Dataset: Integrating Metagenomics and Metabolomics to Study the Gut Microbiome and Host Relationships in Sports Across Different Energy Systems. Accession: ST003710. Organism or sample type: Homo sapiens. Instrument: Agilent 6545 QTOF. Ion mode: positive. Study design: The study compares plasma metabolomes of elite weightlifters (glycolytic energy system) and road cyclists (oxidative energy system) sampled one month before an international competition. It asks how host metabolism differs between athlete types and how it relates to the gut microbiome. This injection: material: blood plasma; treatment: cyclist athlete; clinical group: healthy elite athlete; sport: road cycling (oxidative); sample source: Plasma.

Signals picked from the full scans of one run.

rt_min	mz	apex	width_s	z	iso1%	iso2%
9.50	952.281	1.4e3	8	-	-	-
9.50	1064.932	1.3e3	6	-	-	-
9.52	214.254	2.9e3	4	-	-	-
9.52	1064.991	1.6e3	8	-	-	-
9.54	959.431	2.0e3	8	-	-	-
9.54	1065.128	1.4e3	9	-	-	-
9.55	1086.299	1.8e3	13	-	-	-
9.55	346.009	1.7e3	32	-	-	-
9.55	1064.681	1.3e3	10	-	-	-
9.57	316.285	4.6e3	4	-	-	-
9.57	1011.415	1.3e3	6	-	-	-
9.59	447.310	3.5e3	3	-	-	-
9.59	80.940	1.5e3	29	-	-	-
9.60	1078.944	2.3e3	14	-	-	-
9.62	358.296	5.8e3	6	-	-	-
9.64	77.039	2.8e3	5	-	-	-
9.65	105.033	4.8e3	5	-	-	-
9.65	235.132	1.3e3	12	-	-	-
9.69	583.255	5.6e3	8	1	38	-
9.69	582.248	4.0e3	7	-	-	-
9.69	85.944	1.7e3	58	-	-	-
9.69	295.227	1.5e3	11	-	-	-
9.70	1071.248	2.0e3	6	-	-	-
9.70	121.028	1.5e3	8	-	-	-
9.73	228.269	3.9e3	7	1	27	-
9.73	1023.349	1.4e3	7	-	-	-
9.73	780.553	1.3e3	29	-	-	-
9.77	1023.178	1.5e3	10	-	-	-
9.78	394.295	4.7e3	3	-	-	-
9.80	222.113	1.7e3	5	-	-	-
9.80	1023.429	1.4e3	11	-	-	-
9.83	1016.051	1.3e3	6	-	-	-
9.85	516.309	5.7e3	4	1	40	-
9.85	1079.001	1.9e3	11	-	-	-
9.85	585.270	1.8e3	4	-	-	-
9.85	1085.792	1.3e3	7	-	-	-
9.87	258.280	2.3e3	4	-	-	-
9.93	1087.076	1.8e3	10	-	-	-
9.93	394.297	1.6e3	4	-	-	-
9.93	317.344	1.4e3	9	-	-	-
9.95	111.044	5.2e3	6	-	-	-
9.95	295.118	4.7e3	5	1	33	-
9.95	91.055	3.9e3	5	-	-	-
9.95	446.254	3.8e3	6	1	26	-
9.95	456.171	1.9e3	4	-	-	-
9.95	490.290	1.7e3	4	-	-	-
9.95	199.112	1.3e3	4	-	-	-
9.97	104.062	8.8e3	4	-	-	-
9.97	129.055	8.1e3	4	1	7	-
9.97	147.065	7.1e3	4	-	-	-
9.97	105.070	6.5e3	5	-	-	-
9.97	103.054	6.0e3	4	-	-	-
9.97	77.039	5.9e3	6	-	-	-
9.97	133.065	5.4e3	5	-	-	-
9.97	460.270	5.3e3	4	1	26	-
9.97	397.201	5.2e3	4	1	32	-
9.97	263.128	4.1e3	4	-	-	-
9.97	117.070	3.7e3	4	-	-	-
9.97	120.101	2.8e3	4	-	-	-
9.97	115.055	2.4e3	6	-	-	-
9.97	302.305	1.7e3	5	-	-	-
9.97	1015.949	1.6e3	14	-	-	-
9.97	120.120	1.3e3	4	-	-	-
10.00	177.128	6.7e3	4	-	-	-
10.00	492.309	2.3e3	10	-	-	-
10.00	273.111	2.2e3	3	-	-	-
10.00	195.065	2.1e3	3	-	-	-
10.00	277.253	1.7e3	16	-	-	-
10.02	149.060	3.4e3	9	-	-	-
10.03	106.992	1.6e3	8	-	-	-
10.05	167.070	7.1e3	4	-	-	-
10.05	121.028	5.0e3	4	-	-	-
10.05	243.138	3.0e3	4	-	-	-
10.05	95.049	1.8e3	13	-	-	-
10.06	106.086	8.1e3	4	-	-	-
10.06	310.235	4.0e3	4	-	-	-
10.06	201.128	1.6e3	5	-	-	-
10.08	272.295	1.5e3	4	-	-	-
10.10	362.246	4.3e3	4	-	-	-
10.10	344.280	4.1e3	5	-	-	-
10.10	282.280	1.7e3	5	-	-	-
10.10	247.242	1.6e3	4	-	-	-
10.13	1087.442	1.6e3	19	-	-	-
10.13	1087.246	1.4e3	15	-	-	-
10.15	93.984	1.3e3	49	-	-	-
10.16	370.296	7.1e3	4	1	22	-
10.18	396.311	2.2e3	4	-	-	-
10.20	584.264	7.7e3	4	-	-	-
10.21	606.260	5.1e3	5	1	42	-
10.21	557.198	3.7e3	4	1	43	48
10.21	450.298	3.6e3	4	-	-	-
10.21	568.233	3.5e3	3	-	-	-
10.21	578.266	3.2e3	3	-	-	-
10.21	431.216	2.6e3	5	-	-	-
10.21	588.256	1.9e3	4	-	-	-
10.21	544.341	1.3e3	9	-	-	-
10.23	506.265	5.8e3	4	-	-	-
10.23	510.278	5.8e3	5	-	-	-
10.23	119.086	5.7e3	5	-	-	-
10.23	415.212	4.9e3	5	-	-	-
10.23	567.226	4.8e3	4	-	-	-
10.23	437.194	4.3e3	5	1	35	-
10.23	429.301	3.6e3	5	-	-	-
10.23	101.060	3.3e3	5	-	-	-
10.23	625.185	3.0e3	4	-	-	-
10.23	959.565	1.9e3	5	-	-	-
10.23	125.000	1.9e3	4	-	-	-
10.23	615.158	1.6e3	4	-	-	-
10.23	228.269	1.5e3	21	-	-	-
10.23	551.232	1.3e3	3	-	-	-
10.25	106.086	7.0e3	4	-	-	-
10.25	360.347	1.5e3	4	-	-	-
10.28	272.296	6.4e3	5	-	-	-
10.28	116.972	1.5e3	40	-	-	-
10.30	553.277	3.6e3	5	1	21	-
10.30	1079.062	1.3e3	16	-	-	-
10.31	357.279	8.0e3	4	-	-	-
10.31	282.280	4.2e3	7	-	-	-
10.31	158.154	1.4e3	13	-	-	-
10.33	311.258	4.3e3	5	1	32	-
10.33	512.335	4.3e3	4	1	18	-
10.33	452.278	2.6e3	4	-	-	-
10.35	476.278	5.7e3	4	1	35	-
10.36	480.311	1.8e3	3	-	-	-
10.39	500.278	7.7e3	5	1	41	-
10.39	516.307	6.2e3	4	1	24	-
10.39	617.240	2.3e3	6	-	-	-
10.39	125.000	2.2e3	4	-	-	-
10.39	284.295	2.0e3	6	-	-	-
10.39	560.295	1.8e3	7	-	-	-
10.39	500.313	1.7e3	5	-	-	-
10.41	382.273	5.3e3	5	1	31	-
10.41	540.307	5.2e3	5	-	-	-
10.43	242.284	1.7e3	8	-	-	-
10.43	374.327	1.6e3	4	-	-	-
10.46	317.358	7.5e3	5	-	-	-
10.46	564.307	4.3e3	4	1	39	-
10.46	298.311	3.8e3	5	-	-	-
10.46	106.087	2.7e3	6	-	-	-
10.46	360.328	1.8e3	4	-	-	-
10.46	641.242	1.7e3	4	-	-	-
10.48	77.039	3.5e3	6	-	-	-
10.48	415.212	2.1e3	6	1	38	-
10.48	335.259	1.5e3	6	-	-	-
10.51	300.291	2.4e3	4	-	-	-
10.51	255.138	2.3e3	7	-	-	-
10.51	506.325	2.3e3	4	-	-	-
10.51	314.307	2.2e3	6	-	-	-
10.53	258.280	7.6e3	6	1	14	-
10.53	540.307	7.5e3	5	1	31	-
10.53	104.107	7.3e3	5	-	-	-
10.53	617.242	2.5e3	4	-	-	-
10.53	509.335	2.1e3	4	-	-	-
10.53	556.282	1.9e3	3	-	-	-
10.53	107.086	1.9e3	5	-	-	-
10.54	360.347	7.3e3	4	1	23	-
10.54	272.295	5.4e3	5	1	24	-
10.54	257.334	2.8e3	5	-	-	-
10.54	560.291	2.3e3	5	-	-	-
10.54	607.214	2.1e3	4	-	-	-
10.54	339.268	1.3e3	4	-	-	-
10.56	224.129	4.8e3	37	-	-	-
10.56	229.086	2.6e3	5	-	-	-
10.56	337.274	1.6e3	5	-	-	-
10.56	151.039	1.5e3	5	-	-	-
10.58	305.118	7.4e3	4	1	23	-
10.58	311.259	4.3e3	4	-	-	-
10.58	332.317	2.9e3	4	-	-	-
10.58	213.241	1.8e3	4	-	-	-
10.59	212.237	6.9e3	6	-	-	-
10.59	194.118	4.1e3	100	-	-	-
10.59	128.951	1.4e3	22	-	-	-
10.61	422.327	3.7e3	6	-	-	-
10.61	344.280	2.0e3	7	-	-	-
10.63	122.054	1.5e3	8	-	-	-
10.64	988.646	6.7e3	3	-	-	-
10.64	632.275	6.6e3	5	1	32	-
10.64	583.213	5.7e3	5	1	56	44
10.64	476.314	5.3e3	4	1	42	-
10.64	457.233	4.5e3	3	-	-	-
10.64	604.281	4.4e3	5	1	24	48
10.64	548.244	4.2e3	4	-	-	-
10.64	661.229	4.1e3	4	1	31	-
10.64	651.202	3.7e3	5	1	64	-
10.64	641.172	2.6e3	7	-	-	-
10.64	614.270	2.5e3	4	-	-	-
10.64	578.278	2.3e3	4	-	-	-
10.64	599.228	2.3e3	4	-	-	-
10.64	839.326	2.2e3	6	1	40	-
10.64	125.000	2.2e3	5	-	-	-
10.64	616.231	2.1e3	5	1	40	-
10.64	803.303	1.9e3	3	-	-	-
10.64	643.170	1.6e3	6	-	-	-
10.64	258.111	1.6e3	3	-	-	-
10.64	302.304	1.5e3	4	-	-	-
10.64	648.252	1.3e3	5	-	-	-
10.66	584.263	6.7e3	4	-	-	-
10.66	504.307	2.5e3	4	-	-	-
10.66	505.307	2.2e3	4	-	-	-
10.68	281.051	3.1e3	5	-	-	-
10.68	225.043	2.6e3	6	-	-	-
10.69	223.064	5.0e3	5	-	-	-
10.71	76.943	1.3e3	7	-	-	-
10.72	544.340	4.4e3	5	1	46	-
10.72	235.206	2.1e3	38	-	-	-
10.72	299.307	1.4e3	4	-	-	-
10.74	149.060	3.4e3	7	-	-	-
10.76	296.296	4.5e3	5	-	-	-
10.76	107.049	2.7e3	21	-	-	-
10.76	286.311	1.7e3	5	-	-	-
10.76	105.070	1.5e3	16	-	-	-
10.77	412.321	2.8e3	4	1	42	-
10.77	70.942	1.8e3	22	-	-	-
10.82	418.308	3.7e3	3	-	-	-
10.86	398.327	8.8e3	7	-	-	-
10.86	295.226	4.8e3	6	1	24	-
10.86	263.238	1.4e3	9	-	-	-
10.87	269.117	4.1e3	3	-	-	-
10.87	409.221	3.2e3	3	-	-	-
10.87	277.216	2.4e3	5	-	-	-
10.87	242.285	2.2e3	5	-	-	-
10.89	526.293	8.5e3	4	-	-	-
10.89	385.274	3.4e3	4	-	-	-
10.89	200.201	3.0e3	6	-	-	-
10.91	1092.586	9.2e3	3	-	-	-
10.91	562.309	8.7e3	5	1	33	18
10.91	98.984	8.4e3	5	-	-	-
10.91	483.249	4.2e3	5	1	33	-
10.91	609.229	4.1e3	6	1	46	48
10.91	574.260	3.9e3	4	-	-	-
10.91	658.289	3.3e3	5	-	-	-
10.91	258.111	2.9e3	6	-	-	-
10.91	865.343	2.8e3	5	-	-	-
10.91	642.247	2.7e3	5	-	-	-
10.91	547.801	2.6e3	4	-	-	-
10.91	622.267	2.4e3	5	-	-	-
10.91	687.246	2.4e3	5	-	-	-
10.91	630.295	2.4e3	5	1	35	-
10.91	640.286	2.2e3	4	-	-	-
10.91	588.315	2.1e3	4	-	-	-
10.91	399.329	2.0e3	9	-	-	-
10.91	166.063	2.0e3	5	-	-	-
10.91	585.250	1.8e3	4	1	48	-
10.91	577.259	1.5e3	5	-	-	-
10.91	625.246	1.5e3	4	-	-	-
10.91	612.231	1.4e3	4	-	-	-
10.92	677.216	2.0e3	6	-	-	-
10.92	386.327	1.7e3	8	-	-	-
10.92	820.526	1.3e3	9	-	-	-
10.94	603.293	7.4e3	5	1	59	18
10.94	581.241	3.6e3	3	-	-	-
10.94	524.294	2.8e3	5	-	-	-
10.94	464.314	2.6e3	3	-	-	-
10.94	602.263	1.4e3	4	-	-	-
10.94	621.304	1.4e3	5	-	-	-
10.96	582.295	5.2e3	4	-	-	-
10.96	643.257	3.8e3	5	1	42	-
10.96	586.310	2.9e3	4	-	-	-
10.96	633.229	2.5e3	4	-	-	-
10.96	1087.673	1.9e3	5	-	-	-
10.96	606.298	1.7e3	7	-	-	-
10.96	526.330	1.6e3	7	-	-	-
10.97	682.289	1.8e3	4	-	-	-
10.97	634.233	1.6e3	4	-	-	-
11.01	277.215	1.4e3	7	-	-	-
11.02	494.325	8.4e3	6	-	-	-
11.02	415.320	1.5e3	4	-	-	-
11.04	293.175	3.7e3	4	-	-	-
11.05	439.364	1.6e3	4	-	-	-
11.05	121.072	1.3e3	131	-	-	-
11.07	460.283	8.3e3	4	-	-	-
11.07	306.279	6.2e3	4	-	-	-
11.07	516.246	4.0e3	4	-	-	-
11.07	577.211	3.5e3	4	-	-	-
11.07	806.569	3.2e3	6	-	-	-
11.07	532.211	2.2e3	4	-	-	-
11.07	457.234	1.7e3	4	-	-	-
11.07	216.064	1.6e3	5	-	-	-
11.07	471.160	1.4e3	4	-	-	-
11.09	780.554	4.5e3	5	-	-	-
11.09	804.554	4.2e3	5	1	51	-
11.09	979.579	3.8e3	4	-	-	-
11.09	1003.579	3.4e3	4	-	-	-
11.09	263.238	2.0e3	10	-	-	-
11.09	759.627	1.6e3	7	-	-	-
11.09	480.341	1.6e3	5	-	-	-
11.09	786.654	1.4e3	20	-	-	-
11.09	532.342	1.3e3	4	-	-	-
11.10	484.283	2.1e3	5	-	-	-
11.10	302.216	1.4e3	6	-	-	-
11.12	997.627	8.0e3	4	-	-	-
11.12	281.296	6.3e3	4	1	24	-
11.12	1083.640	5.2e3	6	1	53	-
11.12	590.320	4.8e3	5	-	-	-
11.12	483.249	4.5e3	8	1	41	-
11.12	588.314	3.7e3	8	1	29	-
11.12	578.259	2.5e3	6	-	-	-
11.12	1045.623	2.4e3	4	-	-	-
11.12	312.030	2.3e3	7	-	-	-
11.12	521.029	1.6e3	5	-	-	-
11.14	1077.630	9.2e3	5	2	124	-
11.14	258.110	8.4e3	5	-	-	-
11.14	806.464	8.0e3	5	-	-	-
11.14	539.313	7.7e3	4	2	56	-
11.14	623.441	7.1e3	4	1	33	-
11.14	574.260	6.7e3	6	1	32	70
11.14	531.325	5.3e3	5	2	95	-
11.14	799.479	4.9e3	4	-	-	-
11.14	809.468	4.4e3	4	-	-	-
11.14	790.992	4.4e3	4	2	113	-
11.14	637.420	3.6e3	6	1	48	-
11.14	817.957	2.7e3	5	-	-	-
11.14	802.487	2.0e3	4	-	-	-
11.14	817.454	1.6e3	4	-	-	-
11.15	818.464	4.6e3	5	2	154	-
11.15	865.342	4.1e3	6	1	53	-
11.15	1080.633	4.0e3	4	1	50	-
11.15	1092.134	3.7e3	4	-	-	-
11.15	166.063	3.3e3	4	-	-	-
11.15	240.100	3.1e3	5	-	-	-
11.15	1070.642	2.8e3	4	2	106	-
11.15	615.263	2.6e3	6	1	58	54
11.15	364.185	1.5e3	4	-	-	-
11.17	1074.657	6.1e3	4	2	149	-
11.17	803.986	5.7e3	4	2	84	-
11.17	558.795	5.3e3	5	1	51	-
11.17	560.801	3.7e3	4	2	55	-
11.17	1087.155	3.3e3	4	-	-	-
11.17	802.989	3.2e3	5	2	82	-
11.17	551.313	2.7e3	4	-	-	-
11.17	604.292	2.6e3	8	1	36	-
11.17	571.297	2.4e3	4	-	-	-
11.17	814.988	2.3e3	5	-	-	-
11.17	527.331	2.1e3	4	-	-	-
11.17	600.263	2.0e3	5	-	-	-
11.17	832.466	1.9e3	5	-	-	-
11.17	829.952	1.7e3	4	2	137	-
11.17	622.265	1.6e3	9	-	-	-
11.17	821.465	1.4e3	4	-	-	-
11.17	284.332	1.4e3	13	-	-	-
11.17	822.979	1.3e3	4	-	-	-
11.19	643.257	5.7e3	6	1	35	-
11.19	586.308	4.0e3	5	-	-	-
11.19	815.985	3.8e3	5	2	65	-
11.19	598.259	2.2e3	5	-	-	-
11.19	507.248	2.0e3	4	-	-	-
11.19	570.795	2.0e3	5	-	-	-
11.19	889.342	2.0e3	4	-	-	-
11.19	102.091	1.9e3	16	-	-	-
11.19	923.106	1.4e3	9	-	-	-
11.19	602.257	1.4e3	6	-	-	-
11.19	271.320	1.3e3	26	-	-	-
11.20	658.291	3.7e3	5	1	46	-
11.20	609.230	3.7e3	6	1	42	38
11.20	687.245	3.2e3	7	-	-	-
11.20	630.295	2.4e3	4	-	-	-
11.20	633.229	2.4e3	4	-	-	-
11.20	640.284	1.8e3	3	-	-	-
11.20	711.246	1.7e3	4	-	-	-
11.22	80.940	1.8e3	5	-	-	-
11.22	677.215	1.6e3	5	-	-	-
11.24	496.341	4.0e3	5	-	-	-
11.25	242.285	5.0e3	5	-	-	-
11.25	512.352	1.9e3	4	-	-	-
11.27	337.177	2.2e3	4	-	-	-
11.27	165.091	1.7e3	5	-	-	-
11.27	466.294	1.7e3	5	-	-	-
11.27	122.054	1.3e3	6	-	-	-
11.27	113.963	1.3e3	20	-	-	-
11.29	570.355	8.7e3	5	1	42	-
11.29	315.196	7.3e3	6	-	-	-
11.29	133.101	3.0e3	5	-	-	-
11.29	468.347	2.5e3	4	-	-	-
11.29	189.091	2.0e3	5	-	-	-
11.29	105.070	1.7e3	15	-	-	-
11.29	333.336	1.3e3	6	-	-	-
11.30	478.293	6.9e3	5	1	25	-
11.30	68.982	1.4e3	5	-	-	-
11.32	90.948	2.8e3	13	-	-	-
11.34	562.304	1.5e3	6	-	-	-
11.35	530.323	3.3e3	4	1	36	-
11.35	107.049	2.7e3	16	-	-	-
11.37	1039.633	2.9e3	5	-	-	-
11.37	558.296	2.7e3	6	-	-	-
11.37	587.227	2.3e3	7	-	-	-
11.37	87.924	1.6e3	10	-	-	-
11.39	522.798	7.6e3	5	-	-	-
11.39	240.100	6.1e3	5	-	-	-
11.39	166.063	5.8e3	4	-	-	-
11.39	598.267	4.5e3	6	-	-	-
11.39	431.316	4.1e3	4	-	-	-
11.39	1039.671	3.1e3	3	-	-	-
11.39	185.092	2.9e3	5	-	-	-
11.39	763.482	2.8e3	4	-	-	-
11.39	185.103	2.6e3	4	-	-	-
11.39	533.788	2.1e3	4	-	-	-
11.39	591.262	2.1e3	6	-	-	-
11.39	399.359	2.0e3	6	-	-	-
11.39	296.295	1.8e3	7	-	-	-
11.39	820.468	1.8e3	4	1	65	-
